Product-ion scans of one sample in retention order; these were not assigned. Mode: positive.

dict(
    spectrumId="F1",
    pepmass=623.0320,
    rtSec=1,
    peakList={269.935: 4, 289.941: 6, 331.952: 6, 351.959: 5, 353.956: 4, 393.970: 20, 413.976: 12, 415.970: 14, 455.988: 16, 475.994: 15, 477.990: 33, 540.006: 76, 541.006: 7, 558.016: 32, 559.016: 4, 623.032: 100}
)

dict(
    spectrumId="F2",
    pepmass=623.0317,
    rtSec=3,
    peakList={125.991: 4, 289.941: 6, 331.952: 10, 351.962: 6, 393.971: 16, 413.975: 13, 415.972: 11, 455.986: 15, 457.984: 7, 475.992: 14, 477.987: 32, 540.006: 81, 541.007: 10, 558.017: 25, 623.032: 100}
)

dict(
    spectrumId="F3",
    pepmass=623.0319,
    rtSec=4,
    peakList={289.943: 4, 291.938: 5, 331.952: 8, 351.961: 6, 393.972: 16, 413.979: 8, 415.976: 8, 455.988: 14, 457.985: 5, 475.994: 14, 477.991: 29, 540.006: 71, 541.008: 8, 558.017: 23, 623.033: 100}
)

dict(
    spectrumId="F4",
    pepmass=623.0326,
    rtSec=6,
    peakList={287.947: 4, 289.942: 5, 290.929: 5, 331.954: 9, 351.960: 8, 353.956: 5, 373.962: 4, 393.970: 15, 413.980: 10, 415.972: 11, 455.989: 18, 457.987: 5, 475.994: 18, 477.990: 29, 540.005: 76, 541.012: 11, 558.015: 31, 559.022: 5, 623.032: 100}
)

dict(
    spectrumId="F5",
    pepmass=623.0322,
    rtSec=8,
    peakList={269.935: 4, 274.930: 4, 289.943: 5, 290.927: 5, 291.940: 4, 331.954: 10, 351.958: 5, 353.957: 5, 393.969: 14, 413.978: 12, 415.972: 12, 455.986: 18, 457.982: 6, 475.993: 17, 477.989: 32, 478.988: 4, 540.005: 88, 541.009: 10, 558.016: 26, 559.019: 5, 623.033: 100}
)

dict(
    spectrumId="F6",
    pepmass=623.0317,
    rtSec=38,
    peakList={125.992: 4, 245.937: 4, 288.930: 4, 331.952: 8, 351.958: 6, 393.970: 20, 413.977: 10, 415.974: 11, 455.989: 15, 457.979: 6, 475.994: 15, 477.988: 28, 478.986: 4, 540.006: 88, 541.008: 11, 558.019: 28, 623.032: 100}
)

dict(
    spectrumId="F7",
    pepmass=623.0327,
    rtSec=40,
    peakList={125.991: 6, 289.944: 4, 331.953: 8, 351.961: 7, 373.961: 4, 393.971: 18, 413.976: 15, 415.971: 13, 455.986: 15, 457.986: 6, 475.993: 17, 477.990: 37, 478.994: 4, 540.006: 82, 541.008: 9, 558.017: 27, 559.021: 5, 623.033: 100}
)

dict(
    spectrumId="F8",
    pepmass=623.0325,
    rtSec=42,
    peakList={269.935: 4, 289.944: 4, 290.926: 4, 331.954: 10, 351.959: 6, 373.966: 4, 393.971: 15, 413.974: 9, 415.973: 10, 455.987: 15, 475.995: 16, 477.989: 27, 540.006: 82, 541.010: 9, 558.016: 25, 623.033: 100}
)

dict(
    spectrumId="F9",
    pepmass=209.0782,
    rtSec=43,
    peakList={116.048: 11, 119.086: 8, 134.058: 6, 144.044: 54, 146.057: 9, 148.040: 9, 162.055: 100, 163.057: 7, 174.983: 5, 192.076: 5}
)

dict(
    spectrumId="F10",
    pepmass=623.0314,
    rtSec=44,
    peakList={289.942: 7, 290.926: 4, 331.955: 9, 351.958: 6, 393.969: 17, 413.977: 11, 415.973: 7, 455.985: 18, 457.986: 6, 475.992: 15, 477.988: 29, 540.006: 91, 541.008: 10, 558.017: 32, 559.019: 4, 623.031: 100}
)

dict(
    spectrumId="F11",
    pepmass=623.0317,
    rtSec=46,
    peakList={289.944: 8, 291.935: 4, 331.953: 9, 351.959: 9, 373.966: 4, 393.969: 16, 395.964: 5, 413.978: 11, 415.974: 12, 455.990: 14, 475.995: 18, 477.989: 36, 540.006: 84, 541.008: 11, 558.017: 31, 623.033: 100}
)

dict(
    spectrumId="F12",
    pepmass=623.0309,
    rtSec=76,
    peakList={269.936: 5, 289.942: 6, 331.953: 8, 351.957: 5, 373.963: 4, 393.969: 18, 413.975: 10, 415.973: 9, 455.988: 15, 457.980: 6, 475.993: 16, 477.993: 33, 478.989: 5, 540.006: 85, 541.010: 11, 558.019: 28, 623.032: 100}
)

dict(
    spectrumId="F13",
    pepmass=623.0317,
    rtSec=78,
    peakList={269.937: 4, 287.947: 5, 289.943: 5, 291.938: 5, 311.946: 4, 331.955: 9, 393.972: 19, 413.978: 10, 415.972: 14, 455.987: 11, 457.982: 4, 475.995: 17, 477.990: 32, 540.005: 91, 541.008: 10, 558.015: 30, 559.018: 4, 623.032: 100}
)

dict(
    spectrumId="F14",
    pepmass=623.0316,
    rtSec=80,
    peakList={287.945: 4, 289.943: 6, 291.941: 4, 331.953: 7, 351.959: 6, 353.953: 4, 373.964: 5, 393.971: 18, 413.976: 9, 415.972: 13, 455.988: 18, 457.981: 5, 475.992: 17, 477.988: 23, 478.990: 4, 540.006: 77, 541.011: 10, 558.016: 23, 559.017: 5, 623.031: 100}
)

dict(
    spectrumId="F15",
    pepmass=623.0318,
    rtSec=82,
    peakList={269.935: 4, 289.942: 7, 329.961: 4, 331.955: 10, 333.949: 4, 351.958: 5, 393.972: 16, 413.977: 11, 415.970: 11, 455.987: 14, 457.987: 4, 475.994: 16, 477.988: 33, 540.006: 80, 541.007: 10, 558.017: 27, 559.020: 4, 623.032: 100}
)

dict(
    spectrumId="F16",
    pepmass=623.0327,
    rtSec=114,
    peakList={289.943: 4, 291.940: 6, 331.952: 8, 333.950: 3, 351.958: 8, 353.956: 3, 393.969: 13, 413.978: 10, 415.971: 7, 455.989: 14, 457.985: 4, 475.994: 15, 477.991: 27, 478.990: 4, 540.005: 68, 541.006: 8, 558.015: 27, 623.032: 100}
)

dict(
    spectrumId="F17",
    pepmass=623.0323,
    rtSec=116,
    peakList={269.937: 5, 289.942: 7, 290.924: 4, 331.955: 9, 351.958: 5, 353.957: 6, 373.965: 4, 393.970: 14, 413.977: 11, 415.971: 8, 455.986: 16, 457.984: 8, 475.994: 13, 477.989: 32, 540.005: 78, 541.008: 13, 558.014: 26, 559.015: 4, 623.032: 100}
)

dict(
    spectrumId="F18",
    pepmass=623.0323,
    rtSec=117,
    peakList={269.938: 4, 274.929: 4, 289.941: 5, 290.928: 4, 291.937: 4, 329.958: 4, 331.956: 10, 351.957: 7, 393.972: 14, 413.976: 10, 415.972: 11, 455.986: 11, 457.986: 4, 475.993: 16, 477.989: 28, 478.991: 4, 540.007: 79, 541.009: 12, 558.016: 25, 559.020: 4, 623.032: 100}
)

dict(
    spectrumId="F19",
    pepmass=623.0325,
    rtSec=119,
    peakList={269.938: 4, 289.942: 6, 291.940: 4, 331.954: 9, 333.949: 4, 349.964: 4, 351.957: 5, 353.955: 4, 373.963: 5, 393.970: 17, 413.975: 10, 415.972: 10, 455.988: 14, 475.995: 18, 477.987: 27, 478.989: 4, 540.006: 77, 541.008: 8, 558.015: 27, 623.031: 100}
)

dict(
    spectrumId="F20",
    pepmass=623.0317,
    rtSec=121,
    peakList={289.942: 5, 331.952: 10, 351.960: 8, 393.970: 16, 413.978: 14, 415.972: 12, 455.989: 15, 457.981: 5, 475.991: 14, 477.990: 31, 478.989: 5, 540.006: 87, 541.009: 11, 558.016: 28, 623.033: 100}
)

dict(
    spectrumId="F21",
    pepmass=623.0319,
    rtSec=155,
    peakList={289.939: 3, 331.954: 6, 333.950: 5, 351.958: 6, 393.969: 17, 395.966: 4, 413.977: 12, 415.973: 12, 455.987: 16, 457.982: 5, 475.996: 17, 477.988: 25, 478.991: 4, 540.006: 71, 541.009: 10, 558.016: 25, 559.015: 5, 623.033: 100}
)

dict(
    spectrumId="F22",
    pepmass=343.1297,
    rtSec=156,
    peakList={105.033: 11, 123.079: 6, 137.096: 9, 163.081: 5, 179.067: 6, 179.104: 5, 185.079: 8, 197.043: 5, 211.097: 5, 213.066: 13, 229.067: 10, 231.111: 5, 269.056: 6, 285.130: 6, 341.187: 6, 343.131: 100}
)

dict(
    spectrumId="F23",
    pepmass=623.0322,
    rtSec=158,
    peakList={289.945: 5, 291.937: 4, 331.953: 12, 333.951: 5, 351.960: 8, 393.970: 16, 413.977: 8, 415.973: 13, 455.987: 13, 457.982: 7, 475.994: 16, 477.989: 29, 478.989: 4, 540.007: 84, 541.008: 8, 558.017: 30, 623.032: 100}
)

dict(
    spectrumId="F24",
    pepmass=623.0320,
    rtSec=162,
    peakList={289.944: 5, 331.952: 5, 351.956: 7, 353.957: 4, 373.963: 4, 393.971: 17, 413.979: 7, 415.972: 10, 455.987: 9, 457.983: 4, 475.993: 15, 477.989: 29, 478.987: 4, 540.006: 77, 541.007: 7, 558.013: 25, 559.016: 4, 623.032: 100}
)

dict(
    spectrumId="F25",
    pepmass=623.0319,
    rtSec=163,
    peakList={289.942: 5, 331.952: 9, 333.947: 4, 351.960: 5, 353.957: 4, 373.961: 4, 393.970: 19, 395.966: 4, 413.977: 10, 415.975: 7, 455.987: 14, 457.982: 5, 475.994: 15, 477.989: 29, 540.006: 81, 541.008: 10, 558.017: 31, 559.025: 4, 623.032: 100}
)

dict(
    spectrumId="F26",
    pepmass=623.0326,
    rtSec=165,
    peakList={289.946: 6, 331.952: 8, 337.102: 5, 351.959: 5, 353.957: 4, 393.970: 14, 413.976: 9, 415.975: 9, 455.988: 10, 457.984: 4, 475.994: 13, 477.990: 24, 478.996: 4, 540.006: 73, 541.010: 9, 558.019: 22, 623.032: 100}
)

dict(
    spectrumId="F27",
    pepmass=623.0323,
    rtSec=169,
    peakList={209.079: 5, 237.109: 5, 269.934: 4, 331.952: 13, 337.121: 4, 351.956: 5, 393.971: 19, 413.974: 11, 415.972: 9, 455.987: 15, 457.985: 6, 475.996: 15, 477.990: 25, 540.005: 81, 541.011: 8, 558.018: 28, 623.032: 100}
)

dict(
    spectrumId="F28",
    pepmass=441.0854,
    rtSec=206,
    peakList={123.041: 4, 153.018: 3, 167.034: 7, 168.995: 7, 181.083: 5, 196.989: 100, 197.995: 12, 198.989: 5, 211.007: 4, 212.984: 13, 213.993: 43, 214.999: 16, 216.004: 7, 223.096: 5, 225.107: 4, 237.109: 5, 239.000: 14, 251.125: 5, 253.140: 4, 303.018: 23}
)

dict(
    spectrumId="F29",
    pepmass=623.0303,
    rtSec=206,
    peakList={289.941: 5, 323.144: 5, 331.954: 7, 351.960: 4, 393.970: 13, 413.977: 10, 415.971: 11, 455.988: 13, 457.984: 5, 475.994: 15, 477.990: 23, 540.005: 77, 541.010: 6, 558.018: 21, 623.032: 100}
)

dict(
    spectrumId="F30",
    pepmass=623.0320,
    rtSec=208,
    peakList={269.939: 4, 290.925: 4, 331.953: 7, 351.960: 4, 367.240: 4, 373.963: 4, 393.969: 21, 413.975: 11, 415.972: 12, 455.988: 16, 457.987: 6, 475.993: 15, 477.989: 31, 540.004: 84, 541.008: 8, 558.013: 27, 559.019: 4, 623.032: 100}
)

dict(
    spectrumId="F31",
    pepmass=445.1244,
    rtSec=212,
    peakList={107.048: 5, 123.044: 14, 139.074: 3, 192.066: 27, 196.989: 3, 218.968: 3, 220.062: 3, 231.066: 10, 236.984: 4, 237.111: 3, 251.125: 4, 262.999: 14, 264.001: 3, 309.004: 100, 310.006: 10, 311.007: 3}
)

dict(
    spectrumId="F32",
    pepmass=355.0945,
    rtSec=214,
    peakList={97.066: 9, 109.063: 9, 123.042: 8, 169.085: 7, 199.014: 9, 211.078: 7, 212.086: 9, 223.089: 6, 227.071: 17, 228.077: 34, 241.083: 8, 242.093: 93, 243.098: 28, 245.037: 9, 247.026: 9, 253.025: 10, 255.062: 6, 258.125: 7, 262.037: 22, 263.047: 31, 264.048: 10, 270.090: 21, 271.094: 6, 275.019: 7, 277.062: 22, 278.069: 46, 279.072: 15, 280.068: 10, 290.034: 100, 291.037: 13, 292.032: 32, 305.056: 86, 306.061: 19, 307.057: 28, 308.060: 7, 337.082: 7}
)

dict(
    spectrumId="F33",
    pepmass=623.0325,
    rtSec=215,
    peakList={123.041: 4, 291.935: 4, 331.952: 7, 351.962: 5, 353.952: 4, 393.970: 14, 413.973: 8, 415.972: 11, 455.987: 14, 457.986: 5, 475.992: 14, 477.989: 28, 540.006: 75, 541.008: 7, 558.016: 18, 623.032: 100}
)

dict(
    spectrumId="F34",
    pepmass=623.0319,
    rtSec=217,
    peakList={289.941: 6, 331.952: 7, 351.959: 6, 373.962: 4, 393.973: 19, 413.979: 15, 415.972: 7, 455.985: 12, 457.982: 4, 475.995: 16, 477.989: 27, 540.005: 81, 541.008: 9, 558.017: 26, 623.031: 100}
)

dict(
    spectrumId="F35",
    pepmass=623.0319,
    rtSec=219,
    peakList={331.955: 6, 351.957: 6, 353.957: 5, 393.970: 15, 413.976: 9, 415.973: 9, 455.988: 17, 475.992: 15, 477.988: 31, 540.006: 76, 541.007: 11, 558.016: 25, 623.033: 100}
)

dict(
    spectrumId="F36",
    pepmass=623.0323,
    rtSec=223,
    peakList={289.943: 5, 331.953: 6, 351.960: 6, 393.972: 14, 413.978: 7, 415.972: 11, 455.988: 10, 457.981: 4, 475.994: 15, 477.991: 27, 540.007: 76, 541.006: 8, 558.018: 21, 623.032: 100}
)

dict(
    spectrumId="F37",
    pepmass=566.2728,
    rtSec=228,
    peakList={248.162: 100, 249.165: 15, 341.100: 31, 342.104: 5}
)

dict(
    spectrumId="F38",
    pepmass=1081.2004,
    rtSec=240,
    peakList={375.061: 100, 376.064: 20, 377.058: 33, 378.061: 6, 381.057: 6, 382.057: 7}
)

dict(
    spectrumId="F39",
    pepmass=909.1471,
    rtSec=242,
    peakList={97.066: 8, 111.079: 7, 123.042: 15, 123.077: 10, 179.067: 10, 181.082: 9, 197.078: 14, 223.093: 7, 237.108: 11, 337.120: 7, 351.063: 100, 352.063: 22, 353.061: 41, 375.054: 9, 388.028: 8, 389.037: 14, 397.035: 26, 489.218: 7, 553.548: 10, 554.057: 18, 554.559: 11, 555.062: 18, 555.275: 7, 555.318: 8, 555.560: 12, 556.065: 8, 556.280: 10, 557.257: 24, 558.295: 7, 559.234: 11, 561.232: 9, 562.246: 7, 563.061: 8, 563.261: 8, 564.054: 10, 907.456: 8}
)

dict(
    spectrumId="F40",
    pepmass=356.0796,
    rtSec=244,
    peakList={69.034: 5, 122.035: 5, 165.054: 100, 166.058: 26, 201.983: 7, 215.011: 23, 216.014: 16, 217.008: 73, 218.011: 9, 259.054: 5, 272.025: 3, 280.031: 4, 285.055: 5, 286.057: 13, 287.051: 33, 288.052: 5, 295.056: 4, 322.052: 4, 323.013: 5, 323.052: 4, 324.017: 9, 339.041: 6, 354.068: 5}
)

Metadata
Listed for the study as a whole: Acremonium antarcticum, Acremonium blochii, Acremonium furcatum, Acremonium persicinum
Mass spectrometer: impact HD
Study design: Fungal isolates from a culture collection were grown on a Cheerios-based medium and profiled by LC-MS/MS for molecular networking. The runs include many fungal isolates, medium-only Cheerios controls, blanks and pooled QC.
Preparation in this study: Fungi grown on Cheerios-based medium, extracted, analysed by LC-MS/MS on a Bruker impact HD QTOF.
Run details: medium: Cheerios-based medium; method: LC-MS/MS, Bruker impact HD
Study: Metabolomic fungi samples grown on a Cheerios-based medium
